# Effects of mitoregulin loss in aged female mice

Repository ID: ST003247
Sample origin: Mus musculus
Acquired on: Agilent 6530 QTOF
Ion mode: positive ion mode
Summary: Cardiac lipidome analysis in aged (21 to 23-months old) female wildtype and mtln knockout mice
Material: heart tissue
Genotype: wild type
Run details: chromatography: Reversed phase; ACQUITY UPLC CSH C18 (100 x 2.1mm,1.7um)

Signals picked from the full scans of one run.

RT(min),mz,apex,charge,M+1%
3.69,724.411,8.4e4,1,40
3.69,738.427,7.5e4,1,41
3.69,659.288,5.0e4,1,34
3.78,453.320,1.5e5,1,24
3.78,448.364,3.5e4,1,28
3.82,354.337,8.5e4,1,24
3.84,376.319,5.9e4,1,25
3.84,336.326,2.6e4,-,-
3.90,440.411,1.1e6,1,30
3.96,509.345,3.1e4,1,28
4.02,226.180,1.9e5,-,-
4.03,228.196,1.0e6,1,14
4.03,771.649,5.0e5,1,47
4.03,408.310,4.6e5,1,23
4.03,473.433,4.6e5,1,28
4.03,487.448,2.5e5,1,30
4.03,226.181,2.1e5,-,-
4.03,793.630,1.8e5,1,46
4.03,244.191,1.0e5,1,14
4.03,270.243,5.8e4,1,18
4.03,431.384,5.7e4,-,-
4.03,227.204,5.1e4,-,-
4.03,424.283,4.9e4,1,25
4.03,211.170,4.6e4,1,16
4.03,459.416,3.3e4,1,29
4.03,193.158,3.1e4,1,16
4.03,208.169,3.0e4,-,-
4.03,777.654,2.9e4,1,44
4.03,386.327,2.5e4,1,25
4.03,209.159,2.5e4,-,-
4.04,518.370,2.5e4,1,31
4.09,682.365,3.3e5,1,36
4.09,752.442,7.7e4,1,43
4.09,766.458,6.4e4,1,46
4.10,484.436,4.7e4,-,-
4.15,228.196,7.8e5,1,14
4.15,771.650,6.6e5,1,47
4.15,227.188,3.9e4,-,-
4.15,221.174,3.2e4,-,-
4.15,777.655,2.7e4,1,50
